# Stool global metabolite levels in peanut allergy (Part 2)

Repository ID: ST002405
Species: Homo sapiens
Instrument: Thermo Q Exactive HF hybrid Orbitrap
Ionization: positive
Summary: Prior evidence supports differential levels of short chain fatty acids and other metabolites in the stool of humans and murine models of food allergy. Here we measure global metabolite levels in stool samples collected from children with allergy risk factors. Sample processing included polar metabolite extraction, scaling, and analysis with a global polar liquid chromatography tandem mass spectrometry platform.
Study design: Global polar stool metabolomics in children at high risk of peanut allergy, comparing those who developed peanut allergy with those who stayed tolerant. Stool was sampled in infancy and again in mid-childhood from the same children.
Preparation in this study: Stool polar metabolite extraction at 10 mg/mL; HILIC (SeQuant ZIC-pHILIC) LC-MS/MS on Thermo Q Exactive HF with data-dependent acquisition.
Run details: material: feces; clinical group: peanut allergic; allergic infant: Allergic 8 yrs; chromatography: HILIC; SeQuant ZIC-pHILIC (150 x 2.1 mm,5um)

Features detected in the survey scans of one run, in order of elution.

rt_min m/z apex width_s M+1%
26.10 213.099 1.6e5 31 -
26.19 122.007 1.2e5 73 -
26.21 163.062 3.0e5 46 -
26.21 105.043 2.0e5 39 -
26.30 106.972 3.2e5 35 -
26.34 180.088 5.6e5 50 4
26.34 234.918 2.6e5 49 -
26.41 234.078 2.0e5 34 7
26.60 234.918 1.5e5 9 -
26.77 234.078 1.4e5 17 -
26.90 234.078 1.7e5 12 6
26.93 116.071 1.6e5 86 -
26.95 202.922 2.0e5 35 -
26.95 143.040 1.9e5 49 -
26.95 213.099 1.8e5 52 -
27.10 234.078 1.1e5 12 -
27.12 119.040 1.9e5 45 -
27.16 213.099 1.9e5 21 -
27.21 184.920 2.2e5 9 -
27.32 86.909 5.7e5 24 -
27.32 200.894 1.3e5 12 -
27.39 122.946 1.9e5 19 -
27.46 153.958 1.5e5 21 -
27.46 137.981 1.1e5 14 -
27.51 94.913 2.3e5 12 -
27.53 94.947 1.9e5 4 -
27.56 94.914 2.2e5 8 -
27.56 298.812 2.0e5 27 -
27.56 194.877 1.8e5 12 -
27.58 216.868 7.0e5 32 -
27.58 314.788 5.5e5 7 -
27.58 176.832 1.8e5 9 -
27.58 146.981 1.2e5 5 -
27.60 438.788 6.3e5 20 4
27.60 234.840 2.7e5 19 -
27.60 149.118 2.1e5 25 -
27.60 538.747 2.0e5 16 -
27.60 322.859 1.8e5 31 -
27.62 94.947 2.5e5 6 -
27.62 94.914 2.3e5 12 -
27.64 376.788 8.4e5 16 4
27.64 638.704 2.0e5 20 12
27.64 198.923 1.1e5 32 -
27.66 194.877 2.0e5 22 14
27.66 638.699 1.8e5 21 -
27.66 322.857 1.7e5 32 -
27.66 476.747 1.5e5 19 -
27.66 360.812 1.4e5 27 -
27.66 144.928 1.2e5 11 -
27.68 376.787 8.3e5 20 4
27.68 314.787 6.5e5 19 2
27.68 180.872 5.1e5 16 -
27.68 234.841 2.8e5 12 -
27.68 476.742 2.4e5 18 -
27.68 298.815 2.1e5 25 -
27.68 440.789 1.9e5 20 -
27.68 260.857 1.8e5 27 -
27.68 243.980 1.5e5 36 -
27.68 414.742 1.2e5 18 -
27.70 538.743 2.6e5 21 9
27.70 440.784 1.7e5 21 -
27.70 98.926 1.6e5 23 -
27.70 243.982 1.2e5 35 -
27.72 94.914 2.3e5 9 -
27.72 260.859 1.4e5 13 -
27.74 360.815 1.2e5 28 -
27.76 94.913 2.4e5 7 -
27.76 176.833 1.8e5 16 -
27.78 94.947 2.3e5 10 -
27.82 216.868 5.8e5 8 -
27.85 140.918 2.7e5 12 -
27.85 153.958 1.6e5 29 -
27.91 94.914 1.8e5 11 -
27.97 194.878 1.2e5 14 -
28.05 153.958 1.6e5 17 -
28.32 112.087 2.0e5 73 -
28.36 200.894 1.3e5 21 -
28.38 146.981 1.6e5 64 -
28.45 184.920 1.6e5 18 -
28.93 234.078 1.3e5 22 -
29.08 122.007 1.1e5 64 8
29.31 144.928 1.4e5 26 -
29.31 214.091 1.1e5 38 -
29.44 234.078 1.6e5 39 -
29.71 234.078 1.5e5 8 -
